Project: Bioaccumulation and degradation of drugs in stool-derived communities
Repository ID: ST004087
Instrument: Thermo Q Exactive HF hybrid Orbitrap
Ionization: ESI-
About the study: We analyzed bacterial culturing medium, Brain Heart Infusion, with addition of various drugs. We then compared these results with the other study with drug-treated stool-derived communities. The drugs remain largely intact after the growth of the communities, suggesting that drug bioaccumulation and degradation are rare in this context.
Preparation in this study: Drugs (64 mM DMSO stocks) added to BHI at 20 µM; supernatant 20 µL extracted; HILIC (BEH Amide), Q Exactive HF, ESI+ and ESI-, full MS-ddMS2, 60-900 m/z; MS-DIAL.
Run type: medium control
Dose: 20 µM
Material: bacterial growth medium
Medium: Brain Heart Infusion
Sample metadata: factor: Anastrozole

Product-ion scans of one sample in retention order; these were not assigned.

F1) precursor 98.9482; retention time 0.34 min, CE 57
98.9482 100.0
82.9533 12.6
96.7592 1.1

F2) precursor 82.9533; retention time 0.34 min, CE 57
82.9532 100.0
66.9583 12.1

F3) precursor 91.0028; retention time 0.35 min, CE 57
55.3166 100.0
56.4692 87.6
50.8326 80.6

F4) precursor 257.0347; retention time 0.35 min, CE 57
79.9564 100.0
257.0347 17.7
63.9437 1.6
73.9717 1.3
67.9909 1.3

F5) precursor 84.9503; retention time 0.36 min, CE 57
84.9503 100.0
68.9554 10.8
62.8186 1.4

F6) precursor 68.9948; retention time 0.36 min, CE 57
68.9948 100.0

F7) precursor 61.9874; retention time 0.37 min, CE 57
61.9874 100.0
51.4507 2.3

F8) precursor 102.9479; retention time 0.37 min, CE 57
87.9243 100.0
61.2846 73.4
80.7114 60.6
73.4782 60.3

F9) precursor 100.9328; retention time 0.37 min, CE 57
100.9331 100.0
84.9500 97.3
56.0447 72.3

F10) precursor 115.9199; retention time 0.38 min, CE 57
115.9199 100.0
99.9250 76.6
97.6183 13.9
84.1893 13.7
57.6049 12.9
72.7405 12.4

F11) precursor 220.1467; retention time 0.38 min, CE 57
220.1463 100.0
205.1223 29.0
148.0522 12.2
153.9488 11.3
82.1042 10.9

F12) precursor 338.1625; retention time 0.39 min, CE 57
157.3640 100.0
126.6355 95.2
75.8199 91.5
92.7056 88.2
127.3799 86.6
69.0223 85.5
151.4508 82.3
69.8725 81.5
104.1132 80.1
101.9185 78.8
77.3120 78.4

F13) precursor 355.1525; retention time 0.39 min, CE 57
61.9874 100.0
104.0436 26.0
113.9737 18.7
53.0132 18.6

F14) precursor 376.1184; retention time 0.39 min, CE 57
82.9531 100.0
154.0783 36.5
302.5556 28.2
153.4533 24.6
58.1026 23.7
93.6071 22.3
160.7608 22.0
57.2249 19.4

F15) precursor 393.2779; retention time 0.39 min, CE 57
227.8185 100.0
92.8787 95.3
192.9648 94.7
147.8629 89.1
209.0753 88.0
101.8887 83.6
104.9454 79.2
190.0665 73.6

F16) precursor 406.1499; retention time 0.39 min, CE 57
68.9946 100.0
402.7384 74.8
351.8229 69.7
83.0443 67.0
258.9357 65.4

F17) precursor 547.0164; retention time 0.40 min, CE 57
120.0429 100.0
532.6998 87.8
539.2504 85.9
374.4570 84.7

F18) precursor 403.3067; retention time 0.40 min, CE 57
241.4653 100.0
302.5733 97.9
375.9269 96.8
96.5876 96.4
92.3956 90.4
94.6996 84.8
254.6933 84.6
54.1878 83.3

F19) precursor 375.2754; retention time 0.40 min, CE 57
50.2770 100.0
158.8648 97.5
84.0182 91.5

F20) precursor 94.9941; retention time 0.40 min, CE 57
94.9942 100.0
55.4453 21.2
76.1999 19.1

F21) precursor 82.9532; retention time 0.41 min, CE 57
82.9532 100.0
66.9583 12.2

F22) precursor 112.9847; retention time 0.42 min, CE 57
68.9948 100.0
112.9846 3.9

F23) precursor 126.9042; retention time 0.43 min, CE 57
126.9042 100.0
79.9564 43.4
80.9643 26.2
63.9613 2.4
110.9505 0.5

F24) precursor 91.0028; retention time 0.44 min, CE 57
81.1789 100.0
58.0023 85.3

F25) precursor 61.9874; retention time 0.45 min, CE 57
61.9874 100.0

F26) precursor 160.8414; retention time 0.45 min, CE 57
160.8415 100.0
79.9563 4.2
81.9522 2.1
87.0798 2.0

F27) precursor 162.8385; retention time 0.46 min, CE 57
162.8385 100.0
107.0482 2.0
61.0021 1.8

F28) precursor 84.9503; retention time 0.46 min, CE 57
84.9503 100.0
68.9554 12.2
52.9603 0.6

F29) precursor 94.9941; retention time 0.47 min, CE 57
94.9942 100.0
86.1522 11.3
74.6520 9.8

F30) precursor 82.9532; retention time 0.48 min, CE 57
82.9532 100.0
66.9583 11.5

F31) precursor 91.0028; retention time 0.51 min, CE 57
63.9005 100.0
54.5887 95.5
79.1069 91.7

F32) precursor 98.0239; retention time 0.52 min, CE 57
98.0236 100.0
68.3511 19.4
79.1289 18.6
95.3684 18.2

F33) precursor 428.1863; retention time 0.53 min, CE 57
428.1878 100.0
200.0383 32.0
227.1400 30.5
130.0866 21.9
183.1495 14.5
301.2345 10.8
332.0436 10.5

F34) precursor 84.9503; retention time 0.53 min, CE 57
84.9503 100.0
68.9553 12.8
82.0263 0.6

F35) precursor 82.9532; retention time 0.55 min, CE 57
82.9532 100.0
66.9583 12.9

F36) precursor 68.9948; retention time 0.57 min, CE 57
68.9948 100.0
52.8857 4.7
57.2095 4.3

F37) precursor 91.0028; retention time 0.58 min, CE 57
66.2374 100.0
63.9531 99.2
76.3680 91.2
61.8129 82.7

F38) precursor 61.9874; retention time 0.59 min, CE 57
61.9874 100.0
51.7276 1.4

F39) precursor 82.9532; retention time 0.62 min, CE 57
82.9532 100.0
66.9583 12.0

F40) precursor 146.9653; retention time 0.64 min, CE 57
61.9874 100.0
102.9479 17.3
87.9241 10.5
123.9454 6.3
103.9192 3.6
91.9831 2.6
105.9346 2.6
